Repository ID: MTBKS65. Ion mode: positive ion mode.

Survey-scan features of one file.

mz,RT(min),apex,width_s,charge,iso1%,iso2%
810.416,0.38,6.6e5,6,2,84,-
311.001,0.38,7.5e4,14,-,-,-
540.612,0.38,4.9e4,6,3,89,-
236.184,0.38,4.8e4,6,-,-,-
376.038,0.56,5.2e4,18,-,-,-
308.001,0.76,4.4e5,15,1,14,8
378.037,0.76,7.2e4,9,-,-,-
267.951,0.76,4.0e4,6,-,-,-
810.417,0.82,5.6e5,9,2,82,-
235.180,0.82,2.1e5,23,1,22,-
265.954,0.82,4.6e4,14,-,-,-
267.951,0.82,4.2e4,6,-,-,-
311.995,0.84,1.3e5,8,1,17,8
376.038,0.84,8.6e4,20,1,14,89
311.001,0.84,6.9e4,11,-,-,-
309.004,0.84,6.3e4,28,-,-,-
308.005,0.84,5.2e4,6,-,-,-
540.613,0.84,5.1e4,8,-,-,-
810.437,0.84,4.8e4,9,2,78,-
818.415,0.84,4.0e4,11,2,77,-
376.038,1.10,6.1e4,7,1,19,-
235.180,1.25,1.5e5,8,1,15,-
311.995,1.25,8.0e4,34,1,16,-
308.001,1.43,3.3e5,22,-,-,-
235.180,1.43,1.8e5,16,1,2,-
376.038,1.43,5.8e4,29,-,-,-
311.001,1.43,4.5e4,26,-,-,-
311.995,1.58,4.5e4,11,-,-,-
235.180,1.79,1.4e5,14,1,4,-
311.994,1.82,6.9e4,11,1,28,10
308.000,1.86,4.1e5,17,1,15,-
235.180,1.89,2.0e5,6,1,12,-
811.419,1.89,1.8e5,9,-,-,-
376.038,1.89,7.4e4,38,1,13,84
311.001,1.89,5.6e4,12,-,-,-
236.184,1.89,4.6e4,7,-,-,-
236.184,2.22,4.2e4,14,-,-,-
235.180,2.25,1.4e5,11,-,-,-
810.417,2.32,5.7e5,7,2,79,-
311.995,2.32,1.2e5,9,1,16,-
378.035,2.32,7.6e4,22,-,-,-
311.001,2.32,6.9e4,9,-,-,-
309.004,2.32,6.6e4,9,-,-,-
811.921,2.32,6.4e4,7,-,-,-
308.004,2.32,5.2e4,7,-,-,-
267.951,2.32,4.4e4,9,-,-,-
818.415,2.32,4.3e4,7,2,72,-
265.954,2.32,4.3e4,14,-,-,-
304.641,2.32,4.0e4,11,-,-,-
308.001,2.61,2.5e5,16,-,-,-
235.180,2.61,1.5e5,14,1,19,-
311.995,2.61,6.1e4,14,-,-,-
378.035,2.61,4.4e4,10,-,-,-
311.995,3.35,7.0e4,38,-,-,-
235.180,3.48,1.2e5,8,1,24,-
235.180,3.75,1.5e5,14,-,-,-
309.004,3.75,4.1e4,16,1,8,91
376.038,3.80,6.0e4,39,-,-,-
810.416,3.95,3.9e5,9,2,86,-
308.000,3.95,3.7e5,19,1,14,83
235.180,3.95,1.8e5,12,1,21,-
311.995,3.95,9.0e4,19,1,20,-
810.399,3.95,8.7e4,7,2,86,-
810.373,3.95,6.9e4,9,2,93,-
307.998,3.95,6.2e4,7,-,-,-
378.035,3.95,5.7e4,46,-,-,-
235.180,4.06,1.3e5,9,1,22,-
308.001,4.19,2.1e5,25,1,14,1
235.180,4.42,1.5e5,37,1,19,-
311.995,4.42,7.0e4,38,1,17,10
307.998,4.45,4.1e4,52,1,15,-
376.038,4.69,4.2e4,19,-,-,-
376.038,4.96,5.1e4,28,-,-,-
376.038,5.61,4.6e4,21,-,-,-
311.995,5.93,8.9e4,9,1,13,9
810.399,5.93,7.6e4,7,1,52,4
307.998,5.93,5.7e4,12,-,-,-
378.035,5.93,5.4e4,8,-,-,-
311.001,5.93,4.1e4,7,-,-,-
309.004,5.93,4.1e4,11,-,-,-
376.045,6.15,6.2e5,11,-,-,-
609.268,6.15,1.7e5,12,-,-,-
381.079,6.20,1.4e5,7,-,-,-
326.113,6.20,7.8e4,9,-,-,-
360.149,6.20,6.7e4,7,-,-,-
384.149,6.20,5.6e4,6,-,-,-
656.206,6.20,5.5e4,7,-,-,-
325.122,6.20,5.4e4,6,-,-,-
543.131,6.20,4.4e4,7,-,-,-
204.087,6.20,4.2e4,12,-,-,-
162.557,6.23,1.2e5,9,-,-,-
162.555,6.23,9.1e4,10,-,-,-
162.558,6.23,4.8e4,7,-,-,-
191.102,6.27,6.8e4,7,-,-,-
427.095,6.29,7.6e4,9,-,-,-
381.079,6.37,3.5e5,23,1,16,-
494.153,6.37,2.3e5,28,1,23,-
432.170,6.37,4.0e4,6,-,-,-
276.119,6.40,3.5e5,9,1,12,-
618.234,6.40,2.5e5,9,1,18,-
723.195,6.40,1.8e5,18,1,28,-
361.153,6.40,7.7e4,8,-,-,-
276.117,6.40,7.6e4,8,-,-,-
836.270,6.40,5.9e4,15,1,32,-
276.114,6.40,5.2e4,6,-,-,-
446.186,6.40,4.5e4,12,-,-,-
458.186,6.42,3.1e5,7,1,19,-
503.208,6.42,1.5e5,9,-,-,-
458.181,6.42,4.6e4,7,-,-,-
458.173,6.42,4.6e4,9,-,-,-
490.176,6.45,3.4e5,13,1,13,-
702.265,6.45,3.0e5,18,1,25,6
1044.382,6.45,1.4e5,13,1,46,-
522.202,6.45,1.1e5,9,-,-,-
685.239,6.45,1.0e5,10,-,-,-
360.146,6.45,7.8e4,21,-,-,-
360.141,6.45,7.2e4,21,-,-,-
1386.497,6.45,6.3e4,9,1,52,-
343.122,6.45,6.0e4,10,-,-,-
490.170,6.45,5.0e4,10,-,-,-
487.165,6.45,4.9e4,7,-,-,-
490.161,6.45,4.3e4,13,-,-,-
702.234,6.45,4.2e4,16,-,-,-
1065.311,6.50,5.8e4,13,-,-,-
343.123,6.50,5.4e4,12,-,-,-
264.071,6.52,3.7e5,12,-,-,-
504.192,6.52,1.8e5,9,1,20,-
489.192,6.52,9.0e4,20,1,29,-
264.066,6.52,6.2e4,12,-,-,-
606.187,6.52,5.3e4,10,-,-,-
432.171,6.52,4.8e4,12,-,-,-
381.070,6.52,4.3e4,23,-,-,-
360.150,6.55,5.5e5,21,1,13,-
677.179,6.55,9.5e4,8,-,-,-
264.070,6.55,6.7e4,18,-,-,-
644.143,6.55,5.1e4,9,-,-,-
382.082,6.55,4.6e4,18,-,-,-
623.213,6.59,1.1e5,9,-,-,-
263.017,6.75,9.2e4,10,-,-,-
242.077,6.75,8.1e4,7,-,-,-
242.087,6.77,1.5e5,13,-,-,-
235.180,6.77,1.3e5,44,1,23,-
377.041,6.77,5.3e4,27,-,-,-
609.270,6.77,4.3e4,19,-,-,-
263.016,6.82,1.2e5,15,-,-,-
1119.724,6.82,4.3e4,19,-,-,-
325.113,6.84,4.1e4,33,-,-,-
1495.716,6.90,8.8e4,15,-,-,-
348.070,6.90,8.5e4,6,-,-,-
171.111,6.90,7.1e4,6,-,-,-
223.619,6.90,5.0e4,14,-,-,-
223.622,6.90,4.7e4,13,-,-,-
342.139,6.93,9.4e4,10,-,-,-
159.111,6.93,7.6e4,10,-,-,-
159.113,6.96,3.5e5,9,-,-,-
366.285,7.07,4.0e4,11,-,-,-
266.232,7.31,4.0e4,12,-,-,-
380.032,7.40,8.8e4,385,1,21,-
360.150,7.40,5.9e4,55,-,-,-
379.038,7.40,4.0e4,41,-,-,-
377.041,7.51,5.6e4,43,-,-,-
376.029,7.64,4.9e4,155,1,20,-
235.180,7.75,1.7e5,62,1,18,-
266.232,7.75,6.1e4,145,-,-,-
377.042,7.75,4.9e4,14,-,-,-
379.038,7.78,4.2e4,30,-,-,-
235.180,8.22,1.4e5,21,-,-,-
210.061,8.31,6.5e4,35,-,-,-
235.180,8.74,1.4e5,120,1,19,-
376.029,9.16,4.3e4,50,-,-,-
308.091,10.04,2.4e5,6,-,-,-
308.088,10.04,5.1e4,8,-,-,-
438.980,10.21,7.4e4,16,-,-,-
210.061,10.26,1.6e5,14,-,-,-
437.972,10.26,9.5e4,16,-,-,-
409.019,10.26,9.5e4,14,1,12,-
402.087,10.26,7.5e4,10,-,-,-
332.134,10.71,5.1e4,13,-,-,-
259.092,10.85,7.0e4,10,-,-,-
377.041,10.85,4.9e4,135,-,-,-
613.158,11.21,4.0e4,19,-,-,-
307.083,11.24,7.4e4,16,-,-,-
173.128,11.69,7.7e4,16,-,-,-
379.038,11.93,4.4e4,123,-,-,-
810.900,11.93,4.0e4,55,-,-,-
173.128,12.04,2.9e5,8,-,-,-
173.126,12.04,6.0e4,6,-,-,-
1232.790,12.04,5.4e4,15,1,58,-
380.300,12.04,5.0e4,8,-,-,-
173.128,12.10,3.6e5,8,-,-,-
173.126,12.10,7.4e4,10,-,-,-
132.102,12.10,7.0e4,10,-,-,-
376.029,12.13,4.9e4,151,-,-,-
263.142,12.16,1.4e5,16,-,-,-
182.080,12.16,6.0e4,8,-,-,-
223.108,12.18,1.0e5,8,-,-,-
434.201,12.18,5.5e4,8,-,-,-
297.039,12.26,6.0e4,16,-,-,-
268.104,12.28,2.1e5,7,-,-,-
268.102,12.28,5.4e4,7,-,-,-
